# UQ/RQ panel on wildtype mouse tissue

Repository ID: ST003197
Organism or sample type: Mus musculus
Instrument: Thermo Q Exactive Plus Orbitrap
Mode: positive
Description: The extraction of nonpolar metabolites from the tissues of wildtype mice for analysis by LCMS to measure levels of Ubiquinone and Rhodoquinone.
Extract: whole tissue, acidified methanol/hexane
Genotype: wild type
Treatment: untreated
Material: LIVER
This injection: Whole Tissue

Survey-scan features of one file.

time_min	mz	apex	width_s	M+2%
5.27	947.692	3.5e4	23	-
5.27	625.633	2.5e4	7	-
5.28	901.681	2.1e4	6	-
5.28	890.682	2.0e4	4	-
5.28	658.614	1.9e4	8	-
5.28	731.527	1.9e4	4	-
5.28	750.518	1.8e4	14	-
5.29	950.683	2.0e4	5	-
5.29	900.663	1.6e4	4	-
5.29	788.519	1.6e4	15	-
5.30	739.508	4.1e4	63	-
5.30	793.570	2.1e4	9	-
5.30	762.498	2.1e4	6	-
5.30	732.549	2.1e4	24	-
5.30	730.550	1.7e4	4	-
5.30	833.596	1.5e4	6	-
5.31	785.571	2.7e4	8	-
5.31	888.753	2.3e4	4	-
5.31	880.644	2.1e4	17	-
5.31	797.552	1.8e4	5	-
5.32	906.656	3.6e4	23	-
5.32	926.702	2.6e4	10	-
5.32	787.602	2.0e4	8	-
5.32	688.534	1.9e4	11	-
5.32	729.528	1.9e4	6	-
5.33	879.625	3.4e4	10	-
5.33	839.663	2.7e4	17	-
5.33	780.549	2.4e4	69	-
5.33	837.596	2.4e4	15	-
5.33	632.558	2.2e4	8	-
5.33	716.555	1.9e4	26	-
5.34	703.416	2.6e4	7	-
5.34	899.749	2.4e4	7	-
5.34	813.594	2.2e4	13	-
5.34	648.478	2.0e4	12	-
5.34	672.533	1.8e4	5	-
5.35	738.622	1.6e4	2	-
5.36	687.441	2.4e4	15	-
5.36	781.556	1.9e4	4	-
5.36	767.538	1.8e4	15	-
5.36	864.771	1.7e4	6	-
5.37	890.788	3.0e4	12	-
5.37	614.489	2.4e4	48	-
5.38	639.662	4.0e4	14	-
5.38	801.597	2.3e4	11	-
5.38	666.685	2.1e4	13	-
5.38	945.739	2.1e4	9	-
5.38	635.650	1.9e4	9	-
5.38	822.730	1.6e4	3	-
5.39	621.433	2.8e4	7	-
5.39	675.505	2.4e4	21	-
5.39	840.684	2.3e4	34	-
5.39	858.671	2.1e4	17	-
5.39	821.742	1.7e4	3	-
5.40	811.575	2.6e4	9	-
5.40	843.719	2.5e4	22	-
5.40	688.523	2.1e4	27	-
5.40	859.683	1.9e4	23	-
5.41	767.527	2.0e4	25	-
5.41	660.499	1.6e4	18	-
5.43	903.645	3.1e4	28	-
5.43	732.561	2.0e4	4	-
5.43	762.504	1.6e4	4	-
5.44	608.642	3.5e4	4	-
5.44	888.770	2.1e4	7	-
5.44	688.516	1.8e4	4	-
5.44	710.516	1.8e4	14	-
5.44	810.562	1.8e4	9	-
5.45	744.557	3.5e4	38	-
5.45	754.563	2.2e4	8	-
5.45	862.772	2.1e4	19	-
5.45	809.589	2.0e4	4	-
5.45	825.579	1.9e4	9	-
5.46	753.571	3.8e4	6	-
5.46	737.546	3.4e4	87	-
5.46	743.542	2.8e4	10	-
5.46	745.545	2.5e4	9	-
5.46	656.500	1.8e4	35	-
5.46	773.573	1.8e4	27	-
5.46	977.731	1.8e4	12	-
5.46	853.620	1.8e4	8	-
5.46	888.659	1.7e4	5	-
5.46	774.579	1.7e4	6	-
5.46	880.628	1.7e4	6	-
5.46	635.464	1.6e4	6	-
5.47	785.570	3.2e4	22	-
5.47	863.637	3.1e4	11	-
5.47	619.431	2.6e4	51	-
5.47	782.578	2.3e4	47	-
5.47	813.603	2.2e4	11	-
5.47	797.550	2.2e4	4	-
5.47	928.706	1.9e4	6	-
5.47	853.603	1.8e4	18	-
5.47	856.650	1.7e4	9	-
5.47	851.593	1.7e4	5	-
5.48	793.587	2.2e4	14	-
5.49	929.670	4.0e4	33	-
5.49	647.487	3.6e4	4	-
5.49	916.672	3.6e4	4	-
5.49	879.627	3.2e4	14	-
5.49	783.578	2.8e4	11	-
5.49	902.726	2.4e4	7	-
5.49	755.573	2.1e4	6	-
5.49	742.545	2.0e4	9	-
5.49	677.488	1.7e4	6	-
5.49	847.638	1.5e4	6	-
5.50	610.609	2.9e4	23	-
5.51	752.511	2.5e4	13	-
5.51	833.596	1.7e4	3	-
5.51	851.587	1.6e4	8	-
5.53	600.468	2.4e4	36	-
5.53	792.578	1.7e4	12	-
5.54	946.776	2.7e4	16	-
5.54	774.581	1.8e4	31	-
5.55	750.518	2.0e4	9	-
5.55	732.555	1.8e4	5	-
5.57	716.432	2.4e4	4	-
5.57	745.557	1.7e4	13	-
5.57	810.552	1.6e4	16	-
5.58	717.432	3.5e4	5	-
5.59	855.641	3.3e4	11	-
5.59	717.421	2.8e4	5	-
5.59	621.436	2.7e4	13	-
5.59	837.610	2.6e4	9	-
5.59	801.590	2.2e4	6	-
5.59	756.558	2.1e4	29	-
5.59	963.705	1.7e4	6	-
5.59	731.563	1.6e4	5	-
5.59	714.520	1.6e4	6	-
5.61	888.782	3.0e4	4	-
5.61	872.759	2.9e4	25	-
5.61	799.563	2.1e4	12	-
5.61	672.518	2.1e4	30	-
5.61	847.660	2.0e4	10	-
5.61	996.810	1.7e4	6	-
5.62	975.743	3.8e4	7	48
5.62	842.715	3.2e4	10	39
5.62	679.482	2.4e4	49	-
5.62	950.697	2.0e4	9	-
5.63	943.719	3.7e4	7	-
5.63	703.400	1.9e4	17	-
5.63	930.668	1.7e4	3	-
5.64	879.647	2.6e4	4	-
5.64	959.704	1.9e4	18	-
5.64	797.565	1.6e4	4	-
5.65	863.646	3.9e4	14	-
5.65	924.761	3.5e4	4	-
5.65	703.417	2.1e4	9	-
5.65	809.570	1.9e4	10	-
5.66	890.653	4.1e4	7	-
5.66	953.714	3.0e4	10	-
5.66	811.576	2.8e4	12	-
5.66	945.762	2.8e4	5	-
5.66	769.566	2.7e4	8	-
5.66	904.655	1.6e4	3	-
5.66	732.547	1.6e4	6	-
5.67	660.499	1.6e4	13	-
5.69	601.534	2.8e4	6	-
5.69	664.645	2.8e4	7	-
5.69	646.647	2.3e4	7	-
5.69	606.542	2.2e4	5	-
5.69	760.487	1.8e4	59	-
5.69	957.688	1.7e4	12	-
5.69	651.455	1.5e4	10	-
5.70	900.696	2.6e4	10	-
5.72	665.580	1.8e4	8	-
5.72	890.797	1.8e4	4	-
5.73	969.713	2.1e4	12	-
5.73	880.643	1.8e4	10	-
5.73	853.612	1.7e4	10	-
5.73	605.414	1.6e4	18	-
5.73	758.573	1.6e4	17	-
5.74	901.695	2.4e4	5	-
5.74	759.568	1.9e4	24	-
5.74	750.525	1.8e4	5	-
5.74	723.506	1.8e4	15	-
5.74	955.713	1.8e4	13	-
5.74	771.604	1.6e4	5	-
5.76	807.571	3.5e4	73	-
5.76	879.622	3.4e4	17	-
5.76	757.578	2.6e4	35	-
5.76	825.579	2.2e4	19	-
5.76	649.437	2.1e4	15	-
5.76	859.683	2.0e4	5	-
5.76	844.708	1.8e4	3	-
5.76	674.506	1.8e4	7	-
5.76	667.441	1.7e4	10	-
5.76	605.405	1.6e4	5	-
5.76	762.514	1.6e4	13	-
5.77	647.473	4.0e4	15	-
5.77	687.443	2.3e4	14	-
5.77	879.736	2.1e4	7	-
5.77	677.467	2.1e4	7	-
5.77	961.715	2.0e4	18	-
5.77	642.515	1.9e4	34	-
5.77	675.497	1.9e4	6	-
5.77	630.481	1.9e4	36	-
5.77	975.762	1.8e4	10	-
5.77	729.403	1.7e4	6	-
5.77	958.679	1.7e4	4	-
5.77	672.518	1.6e4	12	-
5.77	890.803	1.6e4	10	-
5.78	873.697	4.3e4	4	-
5.78	801.596	2.9e4	70	-
5.78	785.581	2.9e4	10	-
5.78	855.631	2.8e4	22	-
5.78	949.681	2.8e4	8	-
5.78	752.514	2.4e4	10	-
5.78	813.613	2.3e4	9	-
5.78	959.698	2.0e4	10	-
5.78	781.552	1.9e4	9	-
5.78	604.617	1.8e4	4	-
5.78	791.546	1.8e4	34	-
5.78	821.613	1.8e4	10	-
5.78	656.503	1.7e4	18	-
5.78	767.540	1.7e4	9	-
5.79	890.647	4.2e4	10	-
5.79	601.530	4.0e4	9	-
5.79	953.722	3.4e4	4	-
5.79	645.450	3.1e4	31	-
5.79	727.453	2.8e4	80	-
5.79	965.717	2.4e4	6	-
5.79	773.584	2.2e4	6	-
5.79	649.449	2.0e4	5	-
5.79	827.598	2.0e4	18	-
5.79	732.553	2.0e4	76	-
5.79	977.762	1.9e4	6	-
5.79	757.589	1.8e4	7	-
5.79	823.605	1.8e4	5	-
5.79	810.546	1.8e4	9	-
5.79	904.677	1.7e4	6	-
5.79	767.526	1.7e4	14	-
5.79	733.543	1.5e4	24	-
5.80	877.745	3.1e4	8	-
5.80	623.508	2.2e4	12	-
5.80	635.455	2.0e4	22	-
5.81	756.561	1.9e4	7	-
5.81	602.525	1.8e4	9	-
5.81	776.579	1.6e4	12	-
5.82	785.572	2.6e4	6	-
5.82	859.674	2.0e4	14	-
5.83	787.600	2.5e4	10	-
5.83	751.525	1.6e4	34	-
5.83	704.519	1.5e4	45	-
5.84	764.520	4.1e4	74	-
5.84	631.479	3.1e4	108	-
5.84	993.717	2.9e4	11	-
5.84	677.479	2.6e4	31	-
5.84	648.496	2.4e4	7	-
5.84	621.416	2.2e4	10	-
5.84	797.568	2.1e4	14	-
5.84	957.688	1.9e4	12	-
5.84	649.519	1.8e4	3	-
5.84	731.550	1.8e4	10	-
5.84	971.729	1.7e4	6	-
5.84	973.738	1.7e4	6	-
5.84	825.594	1.7e4	6	-
5.84	814.645	1.6e4	10	-
5.84	716.548	1.6e4	7	-
5.85	983.674	2.7e4	9	68
5.85	699.419	2.5e4	4	-
5.85	793.578	2.1e4	4	-
5.85	783.577	2.0e4	10	-
5.85	674.508	1.6e4	4	-
5.86	903.759	3.7e4	6	-
5.86	932.202	2.9e4	5	-
5.86	644.494	2.4e4	9	-
5.86	614.486	1.9e4	27	-
5.87	769.571	2.7e4	4	-
5.87	732.544	1.8e4	15	-
5.87	984.692	1.6e4	4	-
5.87	755.566	1.6e4	7	-
5.88	843.699	1.7e4	5	-
5.88	762.498	1.5e4	5	-
5.92	785.593	2.5e4	4	-
5.92	643.440	1.8e4	11	-
5.92	687.435	1.6e4	5	-
5.92	856.650	1.6e4	14	-
5.94	818.733	1.8e4	5	-
5.95	887.711	3.5e4	4	-
5.95	877.733	3.3e4	12	-
5.95	903.738	3.0e4	4	-
5.95	840.673	2.8e4	12	-
5.95	823.690	2.6e4	5	-
5.95	890.787	2.5e4	6	-
5.95	851.730	2.3e4	5	-
5.95	772.643	1.9e4	9	-
5.95	874.772	1.6e4	4	-
5.96	837.599	2.4e4	41	-
5.96	879.740	2.3e4	14	-
5.96	756.553	2.0e4	20	-
5.96	859.684	1.8e4	7	-
5.96	642.512	1.7e4	140	-
5.96	750.527	1.6e4	10	-
5.97	716.553	2.0e4	23	-
5.97	723.510	1.6e4	15	-
5.98	863.657	3.3e4	61	-
5.98	813.614	3.1e4	10	-
5.98	771.628	2.6e4	9	-
5.98	687.445	1.9e4	26	-
5.98	656.493	1.9e4	7	-
5.98	950.689	1.9e4	9	-
5.98	661.446	1.7e4	7	-
5.99	669.420	3.8e4	41	-
5.99	841.688	3.4e4	12	-
5.99	857.661	3.1e4	58	-
5.99	928.722	3.1e4	5	-
5.99	955.720	2.5e4	7	-
5.99	770.578	2.4e4	5	-
5.99	959.694	2.0e4	19	97
5.99	773.564	2.0e4	8	-
5.99	703.403	1.7e4	14	-
5.99	888.743	1.7e4	8	-
5.99	650.431	1.7e4	7	-
5.99	852.731	1.6e4	8	-
5.99	963.718	1.6e4	8	-
5.99	833.601	1.6e4	44	-
6.00	811.567	2.5e4	7	-
6.00	880.751	1.8e4	9	-
6.01	899.756	2.9e4	13	-
6.01	930.680	2.4e4	7	-
6.01	649.430	2.0e4	4	-
6.01	764.215	1.8e4	8	-
6.01	782.574	1.8e4	26	-
6.01	755.579	1.7e4	4	-
6.01	650.439	1.7e4	12	-
6.01	802.584	1.6e4	9	-
6.01	635.458	1.6e4	6	-
6.01	776.570	1.6e4	55	-
6.02	940.742	3.3e4	24	-
6.02	853.725	2.7e4	9	-
6.02	947.682	2.0e4	6	-
6.02	781.562	1.8e4	12	-
6.02	904.656	1.8e4	7	-
6.02	873.753	1.6e4	9	-
6.05	757.585	1.6e4	4	-
6.08	930.702	3.1e4	4	-
6.08	785.581	2.1e4	4	-
6.08	956.719	1.9e4	13	-
6.09	955.728	3.0e4	7	-
6.09	863.643	2.1e4	4	-
6.09	793.572	2.1e4	14	-
6.09	783.572	1.9e4	6	-
6.09	639.418	1.9e4	10	-
6.09	658.507	1.8e4	7	-
6.09	950.808	1.6e4	6	-
6.10	807.571	2.7e4	25	-
6.10	605.421	1.7e4	7	-
6.11	887.697	4.1e4	15	-
6.11	621.433	3.2e4	9	-
6.11	951.678	2.2e4	6	-
6.11	859.681	1.8e4	2	-
6.11	700.444	1.8e4	6	-
6.12	962.724	1.7e4	13	-
6.13	666.606	3.1e4	21	-
6.13	675.517	1.7e4	6	-
6.13	750.523	1.6e4	41	-
6.15	767.533	1.8e4	20	-
6.15	672.517	1.7e4	4	-
6.16	942.711	2.6e4	16	-
6.16	890.662	2.5e4	15	-
6.16	626.587	1.6e4	9	-
6.17	925.697	3.7e4	12	-
6.17	880.624	2.1e4	10	-
6.17	810.553	2.0e4	16	-
6.17	809.587	1.9e4	9	-
6.17	649.440	1.6e4	7	-
6.18	669.431	3.1e4	6	-
6.18	757.574	2.4e4	14	-
6.18	688.527	2.2e4	40	-
6.18	793.581	2.1e4	13	-
6.18	744.566	2.1e4	21	-
6.18	949.683	2.0e4	7	-
6.18	781.580	1.9e4	7	-
6.18	861.620	1.5e4	11	-
6.18	643.440	1.5e4	7	-
6.19	654.606	2.9e4	35	-
6.20	623.508	2.9e4	14	-
6.20	827.613	2.1e4	4	-
6.20	660.497	1.8e4	38	-
6.20	605.414	1.6e4	10	-
6.20	773.580	1.5e4	4	-
6.21	787.600	2.0e4	4	-
6.21	835.594	1.5e4	7	-
6.22	636.590	2.7e4	19	-
6.22	731.550	1.6e4	12	-
6.22	774.581	1.6e4	31	-
6.23	903.736	3.4e4	4	-
6.23	799.580	1.8e4	4	-
6.25	654.610	2.4e4	4	-
6.25	699.425	2.1e4	9	-
6.25	877.719	1.7e4	9	-
6.26	739.511	2.4e4	7	-
6.26	793.570	1.8e4	4	-
6.27	947.718	4.3e4	13	-
6.27	879.622	3.7e4	7	-
6.27	855.634	3.0e4	7	-
6.27	799.572	2.9e4	41	-
6.27	787.587	2.7e4	55	-
6.27	619.434	2.4e4	22	-
